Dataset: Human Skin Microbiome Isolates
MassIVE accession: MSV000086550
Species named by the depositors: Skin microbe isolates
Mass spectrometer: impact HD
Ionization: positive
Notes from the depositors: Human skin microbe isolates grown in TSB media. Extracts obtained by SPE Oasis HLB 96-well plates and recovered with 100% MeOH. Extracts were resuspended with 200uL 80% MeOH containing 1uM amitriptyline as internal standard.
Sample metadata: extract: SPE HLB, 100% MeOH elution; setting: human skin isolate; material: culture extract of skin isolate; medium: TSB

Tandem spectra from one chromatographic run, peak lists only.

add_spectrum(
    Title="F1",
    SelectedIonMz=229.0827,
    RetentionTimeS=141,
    ms2=[(70.0294, 516), (125.0430, 4900), (130.0381, 262), (142.0397, 213), (143.0470, 638), (153.0778, 1171), (156.0563, 208), (158.0724, 1098), (168.0575, 525), (181.0754, 10000), (182.0785, 544), (183.0700, 2671), (184.0748, 225)]
)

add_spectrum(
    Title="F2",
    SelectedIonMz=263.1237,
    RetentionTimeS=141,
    ms2=[(70.0289, 1132), (84.0465, 445), (86.0634, 267), (93.0366, 200), (103.0237, 1509), (110.0410, 367), (116.0413, 2184), (120.0522, 10000), (121.0555, 493), (129.0747, 219)]
)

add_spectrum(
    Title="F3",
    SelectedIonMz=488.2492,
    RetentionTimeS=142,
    ms2=[(70.0292, 3240), (86.0631, 1832), (104.0221, 5117), (120.0521, 1912), (130.0225, 3047), (147.0513, 8511), (181.0754, 1913), (183.1276, 10000), (184.1309, 1340), (201.0857, 3655), (211.1248, 3572), (217.1148, 1378), (229.0830, 3145), (244.1125, 3403), (245.1133, 1278), (260.1451, 3538), (341.1715, 2076), (342.1740, 5024), (343.1764, 1010), (357.2032, 3931), (358.2061, 862), (488.2488, 2371)]
)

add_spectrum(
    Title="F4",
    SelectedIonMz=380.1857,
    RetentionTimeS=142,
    ms2=[(70.0291, 1886), (84.0107, 1180), (110.0417, 580), (112.0576, 715), (115.0571, 562), (129.0752, 1077), (130.0226, 5444), (147.0510, 3245), (173.1057, 757), (183.1027, 1052), (183.1276, 1276), (200.1311, 865), (213.0687, 1154), (227.0964, 1109), (244.1488, 573), (255.0931, 1759), (272.1207, 10000), (273.1236, 1389), (315.1655, 5698), (316.1689, 826), (375.1725, 4177), (376.1748, 660)]
)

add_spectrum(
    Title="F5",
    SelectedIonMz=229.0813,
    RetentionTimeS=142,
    ms2=[(70.0287, 263), (115.0254, 645), (125.0430, 2883), (142.0393, 523), (143.0454, 222), (153.0772, 596), (158.0717, 202), (168.0470, 338), (181.0754, 5698), (182.0752, 377), (183.0701, 10000), (184.0734, 895), (229.0795, 497)]
)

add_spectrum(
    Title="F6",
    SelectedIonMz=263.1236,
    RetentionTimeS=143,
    ms2=[(70.0290, 1252), (84.0470, 651), (86.0631, 238), (93.0379, 235), (103.0233, 1356), (110.0421, 333), (116.0416, 1975), (120.0524, 10000), (121.0564, 466), (129.0743, 385)]
)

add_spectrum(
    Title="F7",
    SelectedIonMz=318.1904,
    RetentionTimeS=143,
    ms2=[(70.0295, 1425), (72.0451, 1664), (84.0471, 1937), (86.0628, 1243), (87.0224, 423), (110.0418, 1874), (112.0589, 374), (114.0620, 2106), (115.0587, 380), (120.0522, 983), (127.0591, 1135), (129.0755, 1949), (130.0378, 547), (132.0755, 367), (136.0495, 395), (141.0753, 340), (143.0922, 352), (146.0355, 457), (156.0521, 671), (159.0885, 10000), (160.0915, 681), (188.0484, 575)]
)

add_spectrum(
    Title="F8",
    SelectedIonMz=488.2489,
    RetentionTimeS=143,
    ms2=[(70.0291, 3760), (86.0632, 1970), (104.0222, 4678), (120.0524, 2754), (129.0749, 1254), (130.0226, 3120), (147.0512, 9131), (155.0570, 1174), (181.0756, 1790), (183.1276, 10000), (184.1313, 1421), (201.0856, 3853), (211.1252, 3721), (217.1146, 2274), (229.0826, 3213), (244.1127, 4792), (245.1131, 1680), (260.1448, 3555), (341.1717, 3293), (342.1740, 5112), (357.2036, 4111), (488.2490, 2556)]
)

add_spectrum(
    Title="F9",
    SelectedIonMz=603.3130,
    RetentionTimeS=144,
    ms2=[(70.0291, 492), (130.0229, 246), (136.0491, 936), (147.0511, 1720), (169.1105, 1383), (197.1080, 1847), (198.1102, 285), (227.0847, 520), (233.1113, 640), (244.1127, 10000), (245.1156, 1317), (261.1080, 605), (342.1699, 225), (360.1826, 412), (407.1848, 883), (408.1871, 251), (504.2415, 539), (603.3123, 1949)]
)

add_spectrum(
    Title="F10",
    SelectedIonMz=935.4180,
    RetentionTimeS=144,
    ms2=[(101.0400, 753), (141.0399, 613), (203.0827, 2832), (213.0684, 887), (269.1095, 2593), (274.1251, 1135), (284.1104, 2800), (287.1216, 2820), (422.1973, 707), (447.1821, 658), (450.1926, 1453), (486.2151, 10000), (487.2178, 2130), (649.2835, 1610), (650.2867, 665), (705.3204, 854), (715.3053, 1289), (716.3022, 703), (733.3168, 5415), (734.3210, 2260), (735.3224, 608), (935.4166, 4219)]
)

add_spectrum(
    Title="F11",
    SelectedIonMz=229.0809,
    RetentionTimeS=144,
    ms2=[(115.0250, 761), (125.0428, 1906), (142.0394, 541), (153.0774, 410), (168.0463, 320), (181.0754, 4014), (182.0647, 250), (183.0701, 10000), (184.0732, 756), (229.0783, 398)]
)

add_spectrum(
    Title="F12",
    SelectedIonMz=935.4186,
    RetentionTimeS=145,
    ms2=[(101.0396, 894), (141.0398, 739), (203.0833, 2742), (213.0685, 900), (269.1099, 3013), (274.1256, 1279), (284.1108, 3000), (287.1217, 3013), (422.1969, 783), (447.1814, 671), (450.1927, 1533), (468.2027, 666), (486.2149, 10000), (487.2177, 2913), (649.2849, 1851), (650.2853, 634), (705.3234, 938), (715.3068, 1312), (716.3040, 806), (733.3179, 5684), (734.3188, 2251), (935.4165, 4058)]
)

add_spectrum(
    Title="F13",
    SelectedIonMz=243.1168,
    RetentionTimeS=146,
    ms2=[(70.0296, 1414), (84.0109, 10000), (84.0477, 1907), (86.0632, 7012), (91.0207, 622), (95.0278, 506), (98.0294, 583), (98.9445, 2164), (110.0414, 1323), (116.9572, 876), (120.0519, 4109), (129.0739, 688), (130.0237, 754), (130.0364, 726), (132.0754, 1663), (136.0488, 559), (144.0540, 541), (154.0493, 953), (167.0303, 506), (200.0868, 545), (227.0666, 2014), (228.0851, 706)]
)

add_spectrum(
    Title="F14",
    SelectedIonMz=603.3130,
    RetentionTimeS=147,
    ms2=[(70.0291, 666), (130.0226, 318), (136.0490, 998), (147.0512, 1830), (155.0571, 207), (169.1105, 1466), (197.1082, 1901), (198.1103, 299), (227.0850, 569), (233.1111, 762), (244.1127, 10000), (245.1159, 1342), (261.1082, 580), (342.1705, 240), (360.1822, 439), (407.1851, 870), (408.1886, 227), (457.2388, 219), (504.2402, 484), (603.3124, 1626)]
)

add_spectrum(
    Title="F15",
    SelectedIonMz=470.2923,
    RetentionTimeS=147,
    ms2=[(70.0290, 2195), (84.0471, 506), (86.0269, 563), (86.0631, 1968), (115.0578, 551), (120.0522, 627), (127.0590, 1073), (129.0747, 1410), (130.0226, 2168), (143.0557, 640), (147.0509, 6372), (155.0570, 977), (171.0537, 1119), (183.1274, 10000), (184.1308, 1379), (199.1601, 558), (211.1251, 6099), (212.1269, 844), (260.1447, 2469), (357.2034, 3828), (358.2072, 746), (470.2910, 1429)]
)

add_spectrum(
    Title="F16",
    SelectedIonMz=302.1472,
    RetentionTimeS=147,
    ms2=[(70.0289, 9663), (72.0451, 4602), (84.0106, 3035), (84.0469, 2903), (86.0627, 2908), (110.0417, 3037), (120.0514, 2095), (129.0744, 7188), (130.0224, 5781), (132.0748, 3572), (136.0489, 10000), (143.0921, 3147), (147.0509, 3608), (159.0678, 5161), (169.1102, 9561), (188.0485, 1903), (197.1080, 8545), (203.1187, 2085), (227.0840, 3608), (233.1113, 8521), (244.1126, 4971), (261.1076, 2021)]
)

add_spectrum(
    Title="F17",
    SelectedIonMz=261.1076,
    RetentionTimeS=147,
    ms2=[(68.0135, 442), (70.0295, 702), (84.0470, 544), (86.0266, 414), (91.0218, 345), (93.0381, 220), (98.9434, 523), (103.0232, 1334), (110.0413, 562), (116.0415, 953), (120.0521, 10000), (121.0552, 471), (129.0742, 307), (152.0345, 217), (160.0880, 835), (170.0463, 1068), (170.0722, 690), (187.1011, 803), (215.1000, 400)]
)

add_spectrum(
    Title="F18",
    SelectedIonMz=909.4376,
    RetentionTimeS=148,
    ms2=[(127.0591, 881), (155.0571, 1628), (171.0537, 848), (171.0894, 594), (189.0659, 1515), (268.1136, 1265), (286.1263, 5127), (287.1293, 703), (325.1396, 806), (426.2270, 637), (454.2230, 1218), (456.2036, 1577), (553.2599, 9219), (554.2624, 2634), (610.2827, 3433), (611.2836, 1000), (624.2982, 2517), (625.3005, 823), (721.3513, 649), (906.4318, 621), (907.4319, 606), (909.4364, 10000)]
)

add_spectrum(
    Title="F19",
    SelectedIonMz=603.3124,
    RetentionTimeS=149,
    ms2=[(70.0291, 1246), (86.0267, 720), (115.0576, 985), (127.0588, 1511), (129.0748, 1716), (136.0491, 931), (143.0553, 837), (143.0918, 547), (147.0511, 1627), (155.0567, 1733), (169.1110, 1667), (171.0534, 1936), (189.0659, 1242), (197.1077, 1761), (226.1004, 833), (227.0846, 770), (233.1105, 756), (244.1127, 10000), (245.1146, 1304), (261.1084, 616), (407.1860, 744), (603.3128, 1620)]
)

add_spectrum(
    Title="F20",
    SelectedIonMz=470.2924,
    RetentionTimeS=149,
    ms2=[(70.0295, 3801), (84.0474, 1368), (86.0267, 2288), (86.0630, 2920), (115.0581, 1555), (120.0520, 1578), (127.0592, 2593), (129.0749, 4517), (130.0226, 2158), (136.0489, 1749), (143.0557, 1295), (143.0927, 1340), (147.0507, 5947), (155.0572, 2690), (171.0533, 2817), (183.1274, 10000), (184.1307, 1683), (189.0652, 4155), (211.1246, 5850), (260.1445, 2927), (357.2031, 3457), (470.2900, 1483)]
)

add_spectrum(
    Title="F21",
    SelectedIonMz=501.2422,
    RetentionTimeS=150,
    ms2=[(70.0290, 1239), (86.0266, 619), (86.0629, 544), (99.0237, 668), (115.0572, 595), (127.0588, 735), (129.0748, 1428), (130.0227, 1151), (132.0540, 727), (143.0559, 614), (143.0922, 453), (147.0511, 4661), (155.0572, 1161), (159.0673, 760), (171.0530, 913), (187.0650, 1539), (226.1011, 672), (227.0844, 986), (230.1108, 919), (244.1124, 10000), (245.1147, 1443), (258.1070, 438)]
)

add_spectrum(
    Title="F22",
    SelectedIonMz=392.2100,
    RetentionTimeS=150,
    ms2=[(70.0294, 4292), (84.0464, 963), (86.0266, 792), (86.0629, 2130), (110.0410, 1288), (115.0579, 920), (116.0408, 572), (120.0516, 1061), (127.0591, 2058), (128.0435, 526), (129.0749, 2275), (136.0488, 2025), (143.0562, 543), (143.0916, 900), (155.0566, 1940), (156.0541, 561), (169.1102, 724), (171.0533, 625), (182.0597, 753), (183.1279, 1270), (279.1195, 10000), (280.1233, 1508)]
)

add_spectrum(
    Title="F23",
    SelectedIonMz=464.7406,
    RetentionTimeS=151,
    ms2=[(70.0288, 4656), (84.0469, 2847), (86.0270, 4336), (86.0631, 5156), (110.0413, 3418), (115.0574, 3855), (120.0522, 4937), (127.0589, 5679), (128.0431, 2316), (129.0747, 10000), (136.0494, 2803), (143.0558, 4512), (143.0920, 5044), (147.0514, 4207), (155.0564, 6191), (156.0537, 2473), (159.0530, 3118), (171.0533, 9102), (187.0854, 2527), (189.0659, 4878), (226.1012, 3203), (244.1136, 3035)]
)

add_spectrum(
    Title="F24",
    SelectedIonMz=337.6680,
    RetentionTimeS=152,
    ms2=[(70.0291, 2456), (72.0452, 1548), (84.0106, 485), (115.0571, 386), (129.0747, 215), (130.0226, 2817), (136.0490, 2249), (143.0921, 6616), (144.0951, 455), (147.0510, 5835), (148.0536, 268), (171.0900, 1039), (198.1034, 211), (227.0844, 2253), (228.0881, 205), (233.1110, 4609), (234.1144, 608), (244.1125, 10000), (245.1152, 963), (261.1078, 1433), (268.1509, 237)]
)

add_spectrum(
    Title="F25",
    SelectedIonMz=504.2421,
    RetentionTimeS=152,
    ms2=[(70.0294, 2585), (84.0472, 839), (86.0265, 1482), (86.0636, 1038), (110.0416, 980), (115.0580, 1211), (120.0521, 1194), (127.0593, 1700), (129.0748, 3320), (130.0226, 1403), (143.0557, 1079), (143.0919, 1112), (147.0510, 4700), (155.0569, 2078), (171.0537, 2444), (187.0649, 1094), (189.0659, 980), (226.1002, 1299), (227.0849, 1268), (233.1117, 884), (244.1126, 10000), (245.1152, 1453)]
)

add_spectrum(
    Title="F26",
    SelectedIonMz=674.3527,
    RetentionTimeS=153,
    ms2=[(70.0291, 356), (143.0921, 277), (147.0512, 1270), (171.0901, 277), (227.0851, 455), (233.1112, 1454), (234.1146, 232), (244.1128, 10000), (245.1158, 1329), (261.1083, 741), (268.1508, 482), (407.1855, 452), (504.2416, 1493), (505.2445, 466)]
)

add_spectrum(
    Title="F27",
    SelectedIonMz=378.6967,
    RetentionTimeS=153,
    ms2=[(70.0291, 2537), (84.0472, 3030), (110.0414, 8691), (120.0520, 2013), (127.0591, 1732), (129.0749, 7842), (155.0572, 2258), (166.0378, 4370), (176.0964, 1150), (184.0865, 1163), (209.0727, 1952), (223.1372, 2009), (224.1568, 1626), (226.1005, 2012), (234.1068, 2695), (235.1030, 1671), (244.1124, 1266), (251.1343, 4180), (252.1526, 1044), (263.1240, 10000), (264.1266, 1528), (339.1919, 1515)]
)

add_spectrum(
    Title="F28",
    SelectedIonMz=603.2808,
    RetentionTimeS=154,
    ms2=[(70.0292, 1554), (86.0270, 483), (86.0629, 477), (127.0589, 511), (129.0746, 778), (130.0226, 1392), (143.0557, 490), (147.0513, 5337), (148.0545, 396), (155.0571, 639), (171.0537, 3025), (183.1276, 10000), (184.1310, 1299), (211.1251, 4475), (212.1273, 744), (219.0613, 2783), (247.0586, 2339), (260.1455, 2600), (261.1482, 393), (344.1172, 1785), (357.2038, 6357), (358.2065, 1505)]
)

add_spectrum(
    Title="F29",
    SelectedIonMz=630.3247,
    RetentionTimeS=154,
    ms2=[(70.0292, 959), (129.0748, 1277), (147.0513, 1875), (169.1107, 1398), (183.1276, 1395), (197.1081, 2429), (211.1250, 1589), (217.1001, 3611), (240.1181, 801), (244.1129, 10000), (245.1154, 1509), (294.1683, 1012), (310.2002, 789), (312.1798, 2520), (318.1543, 1710), (369.1833, 881), (391.1895, 951), (411.2531, 2837), (412.2567, 825), (627.3708, 1825), (628.3725, 800), (630.3246, 2148)]
)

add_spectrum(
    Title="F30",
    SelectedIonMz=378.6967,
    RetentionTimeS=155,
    ms2=[(70.0292, 2761), (84.0472, 3599), (110.0415, 9165), (120.0525, 2218), (127.0588, 1589), (129.0750, 8618), (155.0571, 1802), (166.0383, 4304), (176.0967, 1081), (178.1116, 1111), (209.0728, 1962), (223.1373, 1910), (224.1572, 1331), (226.1006, 1937), (234.1067, 2581), (235.1028, 1786), (244.1132, 1365), (251.1345, 4150), (263.1238, 10000), (264.1269, 1403), (339.1924, 1311), (364.1647, 1013)]
)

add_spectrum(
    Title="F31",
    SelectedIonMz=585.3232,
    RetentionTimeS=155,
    ms2=[(70.0290, 1456), (101.0398, 1256), (115.0573, 1400), (148.0352, 1570), (155.0571, 782), (169.1106, 2014), (171.0539, 2064), (197.1084, 3193), (198.1040, 2281), (214.1362, 1122), (226.1010, 10000), (227.1035, 1288), (242.1329, 869), (307.1643, 910), (325.1760, 2345), (339.1924, 2732), (371.1845, 1442), (438.2644, 1112), (469.2254, 1146), (486.2516, 4668), (487.2532, 1473), (585.3230, 3594)]
)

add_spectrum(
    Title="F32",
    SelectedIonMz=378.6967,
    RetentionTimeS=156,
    ms2=[(70.0292, 2578), (84.0471, 3032), (110.0415, 8193), (120.0521, 1760), (129.0749, 8340), (166.0377, 4343), (176.0963, 1096), (178.1118, 878), (209.0727, 1263), (221.1214, 1052), (223.1374, 1962), (224.1569, 889), (226.1010, 1561), (234.1067, 2374), (235.1027, 1656), (244.1126, 1509), (251.1345, 4543), (263.1239, 10000), (264.1268, 1516), (336.1567, 925), (339.1920, 1139), (364.1651, 1158)]
)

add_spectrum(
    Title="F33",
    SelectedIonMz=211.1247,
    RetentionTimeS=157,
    ms2=[(70.0292, 3267), (86.0632, 2244), (98.0286, 1920), (110.0306, 326), (111.9976, 326), (113.0414, 278), (114.0619, 1132), (125.0432, 232), (126.0508, 462), (127.0589, 358), (137.0444, 538), (138.1013, 4851), (139.1035, 275), (153.0418, 1737), (154.0492, 10000), (155.0545, 605), (155.1304, 1414), (166.0991, 359), (183.1273, 2520), (194.0976, 422), (211.1250, 3469)]
)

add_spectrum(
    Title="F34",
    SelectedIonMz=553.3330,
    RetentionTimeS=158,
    ms2=[(70.0292, 663), (130.0227, 482), (147.0514, 2384), (169.1107, 442), (183.1278, 1807), (184.1309, 217), (197.1082, 300), (211.1253, 2627), (212.1284, 376), (227.0852, 717), (244.1128, 10000), (245.1157, 1406), (292.1890, 256), (310.2005, 375), (343.1871, 285), (553.3318, 820)]
)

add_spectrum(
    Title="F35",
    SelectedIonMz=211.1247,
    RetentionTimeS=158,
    ms2=[(70.0291, 3208), (86.0634, 2430), (98.0285, 2524), (110.0302, 223), (111.9969, 514), (113.0412, 208), (114.0619, 1095), (125.0434, 235), (126.0518, 337), (127.0592, 470), (137.0444, 592), (138.1013, 4878), (139.1053, 309), (153.0413, 1814), (154.0489, 10000), (155.0544, 764), (155.1302, 1648), (166.0998, 278), (183.1272, 2510), (194.0970, 408), (211.1247, 3105)]
)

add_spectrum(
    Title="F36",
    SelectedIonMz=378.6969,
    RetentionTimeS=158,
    ms2=[(70.0292, 2737), (84.0471, 3484), (86.0628, 1024), (110.0414, 9614), (120.0524, 2568), (129.0749, 9541), (166.0381, 4792), (166.0629, 1055), (176.0962, 1315), (209.0731, 1202), (221.1215, 1037), (223.1376, 2012), (226.1010, 1859), (234.1061, 2438), (235.1030, 1650), (244.1128, 1511), (251.1341, 4529), (263.1239, 10000), (264.1274, 1642), (336.1565, 1008), (339.1914, 1143), (364.1662, 1270)]
)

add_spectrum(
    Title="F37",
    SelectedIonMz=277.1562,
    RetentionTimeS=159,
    ms2=[(70.0291, 4165), (72.0450, 407), (84.0106, 3044), (86.0630, 2598), (98.0284, 669), (115.0574, 552), (120.0521, 10000), (121.0553, 666), (126.0271, 649), (130.0226, 2798), (147.0513, 1641), (166.0627, 2563), (169.1105, 2629), (183.1277, 4717), (186.0697, 501), (197.1077, 784), (211.1248, 4517), (212.1271, 417), (227.0851, 1420), (231.0957, 607), (244.1123, 1663), (264.1914, 518)]
)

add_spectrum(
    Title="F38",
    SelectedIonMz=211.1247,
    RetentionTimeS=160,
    ms2=[(70.0293, 3848), (72.0084, 388), (86.0631, 1836), (98.0288, 2311), (110.0306, 256), (111.9963, 388), (114.0621, 2074), (126.0510, 418), (127.0595, 379), (137.0444, 463), (138.1014, 5786), (139.1045, 249), (153.0416, 1389), (154.0492, 10000), (155.0551, 582), (155.1299, 1593), (166.0990, 737), (183.1278, 2751), (184.1302, 305), (194.0977, 474), (211.1249, 4639)]
)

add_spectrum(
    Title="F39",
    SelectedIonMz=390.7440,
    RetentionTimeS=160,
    ms2=[(70.0292, 2452), (84.0473, 2788), (86.0632, 778), (129.0749, 2198), (130.0227, 2375), (147.0511, 5762), (155.1303, 707), (169.1108, 1720), (181.1119, 1992), (183.1276, 2703), (197.1084, 1204), (197.1446, 1708), (200.1559, 977), (210.1418, 694), (211.1254, 1904), (227.0850, 1886), (244.1128, 10000), (245.1158, 1002), (310.2001, 690), (313.2475, 682), (323.2330, 1774), (341.2453, 2325)]
)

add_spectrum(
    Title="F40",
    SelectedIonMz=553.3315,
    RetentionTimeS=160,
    ms2=[(70.0292, 2089), (86.0633, 1179), (115.0578, 1191), (120.0522, 1227), (127.0591, 2168), (129.0750, 3267), (143.0560, 911), (143.0919, 1942), (147.0512, 2432), (155.0568, 2981), (169.1108, 1533), (171.0540, 2157), (183.1278, 2637), (187.0869, 1355), (189.0647, 891), (197.1084, 1004), (211.1253, 3584), (226.1010, 1780), (244.1127, 10000), (245.1144, 1655), (372.2153, 2037), (426.2299, 1068)]
)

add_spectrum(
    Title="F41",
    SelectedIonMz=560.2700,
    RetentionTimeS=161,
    ms2=[(70.0292, 1001), (120.0522, 1561), (129.0751, 408), (141.0763, 2810), (142.0794, 261), (169.0743, 4111), (170.0777, 452), (217.1149, 816), (245.0972, 10000), (246.1004, 1357), (298.1421, 442), (316.1537, 768), (392.1739, 820), (489.2302, 228), (560.2693, 739)]
)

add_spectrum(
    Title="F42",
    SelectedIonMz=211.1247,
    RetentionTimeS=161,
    ms2=[(70.0295, 9136), (72.0088, 1831), (86.0628, 1721), (98.0282, 2385), (110.0309, 948), (111.9986, 585), (113.0412, 339), (114.0618, 6807), (126.0508, 516), (127.0589, 665), (137.0437, 652), (138.1015, 8638), (139.1051, 821), (153.0410, 1780), (154.0494, 10000), (155.0533, 445), (155.1301, 1671), (166.0990, 2155), (167.1025, 265), (183.1281, 3240), (194.0968, 1015), (211.1250, 8101)]
)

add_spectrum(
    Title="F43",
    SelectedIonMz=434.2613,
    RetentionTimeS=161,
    ms2=[(70.0291, 1249), (84.0472, 649), (129.0749, 2133), (130.0225, 1294), (147.0511, 4348), (169.1106, 1284), (183.1277, 483), (197.1084, 667), (198.1045, 458), (216.1157, 1747), (227.0849, 1432), (244.1126, 10000), (245.1157, 1227), (256.1498, 721), (270.1665, 565), (297.1792, 1224), (315.1908, 1367), (341.2445, 502), (353.2088, 961), (369.2405, 1186), (412.2484, 667), (428.2764, 1451)]
)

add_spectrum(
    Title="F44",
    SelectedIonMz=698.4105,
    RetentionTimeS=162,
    ms2=[(70.0290, 2424), (127.0596, 2896), (129.0748, 2411), (143.0921, 1588), (155.0574, 3586), (171.0538, 3657), (183.1280, 4880), (189.0662, 2296), (211.1247, 5112), (217.0998, 7036), (226.1009, 2971), (244.1133, 1558), (268.1498, 2471), (294.1680, 2207), (312.1799, 10000), (313.1824, 1956), (318.1544, 4187), (383.2208, 1561), (482.2927, 2306), (486.2506, 1560), (528.2999, 4822), (529.3033, 1501)]
)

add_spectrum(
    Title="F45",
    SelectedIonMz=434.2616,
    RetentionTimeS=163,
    ms2=[(70.0291, 1975), (84.0472, 1724), (120.0521, 1243), (129.0749, 10000), (130.0228, 1257), (141.0762, 1335), (147.0512, 3491), (159.0674, 967), (169.0743, 1813), (188.0489, 1302), (216.1158, 1383), (227.0849, 1121), (240.1174, 1334), (244.1126, 8135), (245.1148, 1368), (247.0946, 2042), (297.1799, 1005), (302.1372, 5381), (303.1404, 974), (311.1596, 1733), (315.1897, 1361), (369.2400, 995)]
)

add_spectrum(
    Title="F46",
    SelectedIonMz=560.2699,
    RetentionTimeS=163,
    ms2=[(70.0292, 1526), (86.0264, 536), (86.0629, 806), (115.0576, 809), (120.0524, 2096), (127.0591, 597), (129.0748, 1505), (141.0763, 3000), (143.0561, 580), (155.0569, 805), (169.0743, 4236), (171.0534, 1236), (183.1273, 581), (189.0660, 450), (217.1141, 950), (226.1008, 581), (244.1125, 454), (245.0969, 10000), (246.1009, 1396), (316.1539, 661), (392.1739, 790), (560.2704, 715)]
)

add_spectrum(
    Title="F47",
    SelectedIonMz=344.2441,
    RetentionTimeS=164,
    ms2=[(69.0338, 245), (70.0294, 437), (86.0631, 10000), (87.0665, 534), (199.1603, 2993), (200.1638, 257), (227.1576, 244), (229.1368, 1201), (231.1528, 898)]
)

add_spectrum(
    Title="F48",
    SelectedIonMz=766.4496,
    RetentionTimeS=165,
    ms2=[(129.0749, 4998), (155.0574, 1428), (169.1108, 2343), (197.1084, 2644), (226.1009, 841), (268.1509, 1810), (286.1630, 885), (368.1837, 834), (399.2527, 3511), (400.2551, 790), (422.2321, 786), (465.2417, 1118), (479.2563, 827), (493.2731, 748), (511.2837, 1059), (536.3167, 1016), (564.3123, 2478), (565.3146, 757), (568.3058, 1453), (635.3502, 1608), (764.4333, 4719), (766.4482, 10000)]
)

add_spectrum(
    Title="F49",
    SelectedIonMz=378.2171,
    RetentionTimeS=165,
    ms2=[(70.0291, 2778), (84.0472, 1017), (110.0412, 743), (120.0522, 10000), (121.0557, 1000), (127.0591, 2031), (129.0750, 2484), (130.0589, 1191), (147.0874, 2620), (155.0572, 6641), (156.0587, 670), (183.1278, 3582), (217.1142, 989), (226.1372, 1610), (240.1535, 1318), (244.1492, 8999), (245.1517, 1164), (252.1183, 1705), (304.6790, 1735), (337.2125, 3535), (338.2167, 733), (365.2087, 1849)]
)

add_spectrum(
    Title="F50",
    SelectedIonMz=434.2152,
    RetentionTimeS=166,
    ms2=[(70.0292, 2283), (84.0471, 1505), (110.0414, 5864), (120.0525, 1589), (129.0749, 6670), (166.0379, 1105), (166.0629, 698), (169.0742, 671), (176.0960, 1581), (207.1303, 900), (217.1154, 872), (223.1370, 764), (226.1014, 1327), (235.1030, 756), (244.1125, 903), (251.1343, 1299), (263.1239, 10000), (264.1272, 1837), (289.1444, 790), (337.1404, 956), (355.1517, 948), (434.2142, 1179)]
)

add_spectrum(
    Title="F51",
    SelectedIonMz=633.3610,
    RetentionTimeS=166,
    ms2=[(70.0293, 1191), (86.0632, 1354), (129.0749, 964), (130.0224, 1444), (136.0491, 2201), (147.0511, 6016), (155.0572, 698), (157.1093, 813), (169.1107, 1017), (171.0533, 931), (183.1278, 10000), (184.1310, 1287), (189.0659, 658), (197.1080, 811), (211.1251, 5542), (212.1273, 876), (249.1438, 2163), (260.1453, 3123), (277.1407, 1002), (357.2038, 8955), (358.2068, 2092), (399.2529, 717)]
)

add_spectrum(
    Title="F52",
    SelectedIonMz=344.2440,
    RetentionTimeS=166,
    ms2=[(70.0290, 972), (84.0472, 482), (86.0632, 10000), (87.0667, 408), (110.0403, 410), (120.0527, 505), (129.0750, 486), (132.0745, 445), (142.0971, 322), (159.0668, 226), (183.1273, 662), (187.1229, 859), (199.1602, 2380), (215.1207, 216), (229.1371, 1985), (230.1394, 236), (231.1522, 680), (233.1310, 388)]
)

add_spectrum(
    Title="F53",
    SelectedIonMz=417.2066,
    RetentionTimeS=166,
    ms2=[(70.0292, 1556), (84.0476, 276), (86.0265, 487), (86.0632, 574), (110.0412, 616), (116.0415, 1367), (120.0521, 2286), (127.0589, 10000), (128.0625, 726), (129.0748, 635), (143.0555, 383), (155.0571, 8818), (156.0591, 753), (171.0531, 460), (172.0934, 378), (183.1274, 298), (211.1248, 2496), (217.1169, 852), (263.1247, 468), (274.1393, 412), (302.1558, 597)]
)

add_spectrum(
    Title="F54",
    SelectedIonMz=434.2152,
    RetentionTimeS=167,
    ms2=[(70.0292, 2512), (84.0473, 1432), (110.0415, 5757), (120.0522, 1656), (129.0750, 5928), (166.0381, 1417), (166.0629, 754), (176.0963, 1440), (207.1306, 1002), (221.1216, 781), (223.1366, 849), (226.1010, 1172), (234.1065, 764), (235.1029, 794), (244.1133, 876), (251.1344, 1461), (263.1240, 10000), (264.1275, 1672), (337.1401, 1024), (351.2406, 820), (355.1513, 1257), (434.2152, 1093)]
)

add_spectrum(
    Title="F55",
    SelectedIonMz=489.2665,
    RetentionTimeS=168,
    ms2=[(70.0290, 4973), (84.0474, 1437), (86.0630, 2145), (116.0415, 5254), (120.0520, 2489), (129.0749, 2546), (136.0491, 8018), (169.1107, 2083), (183.1277, 8320), (211.1249, 6733), (212.1268, 1385), (217.1152, 1744), (227.0844, 1379), (229.1370, 2181), (233.1112, 10000), (234.1138, 1808), (245.1119, 5889), (246.1155, 1342), (261.1078, 4893), (263.1241, 2830), (279.1197, 3044), (376.1775, 1434)]
)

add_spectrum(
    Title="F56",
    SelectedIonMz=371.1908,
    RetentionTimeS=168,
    ms2=[(70.0288, 4221), (84.0473, 5513), (86.0631, 2651), (110.0414, 10000), (116.0418, 5127), (120.0516, 3420), (129.0748, 7949), (156.0524, 1334), (166.0376, 4985), (176.0960, 2040), (211.0883, 6738), (216.1153, 2186), (217.1141, 1404), (223.1368, 2219), (234.1071, 2367), (235.1030, 1450), (251.1345, 3472), (263.1241, 8442), (297.1799, 1865), (315.1901, 1460), (321.1435, 1326), (324.1804, 2852)]
)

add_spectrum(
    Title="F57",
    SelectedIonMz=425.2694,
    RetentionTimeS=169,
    ms2=[(70.0292, 3113), (72.0448, 471), (86.0631, 1355), (98.0286, 630), (116.0414, 2808), (120.0523, 545), (126.0268, 594), (155.0572, 1082), (169.1106, 9707), (170.1138, 1102), (183.1277, 8066), (184.1311, 923), (197.1083, 4905), (198.1111, 606), (211.1251, 10000), (212.1280, 1254), (215.1205, 2059), (217.1151, 699), (244.1497, 682), (310.2001, 1582), (312.1796, 848), (337.2131, 485)]
)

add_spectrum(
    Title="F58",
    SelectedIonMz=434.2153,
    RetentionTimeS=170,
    ms2=[(70.0294, 3438), (84.0479, 1667), (86.0629, 3035), (110.0420, 7183), (120.0523, 5508), (129.0750, 8696), (136.0496, 1569), (141.0765, 3586), (166.0383, 1572), (169.0738, 3997), (173.1059, 5063), (176.0972, 1786), (183.1265, 1592), (201.1022, 1472), (217.1132, 2418), (226.1005, 2102), (233.1324, 2194), (244.1126, 1882), (245.1130, 1954), (251.1353, 1650), (263.1241, 10000), (264.1252, 1652)]
)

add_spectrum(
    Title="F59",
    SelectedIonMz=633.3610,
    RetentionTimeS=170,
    ms2=[(70.0292, 1311), (86.0632, 2037), (101.0399, 1098), (182.0598, 1472), (183.1278, 9536), (184.1310, 1243), (211.1252, 10000), (212.1280, 1356), (242.1333, 2228), (247.0918, 1798), (292.1162, 7466), (293.1012, 6519), (294.1043, 1169), (310.1277, 5298), (311.1303, 977), (324.2168, 1609), (339.1922, 5830), (340.1938, 1251), (452.2816, 2146), (520.2736, 4536), (521.2770, 1638), (633.3604, 7085)]
)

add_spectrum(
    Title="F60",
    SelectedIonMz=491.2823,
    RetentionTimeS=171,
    ms2=[(70.0292, 1190), (116.0417, 277), (120.0522, 242), (136.0492, 4314), (137.0526, 472), (183.1275, 362), (229.1370, 10000), (230.1401, 1646), (235.1268, 1547), (236.1300, 322), (245.1123, 210)]
)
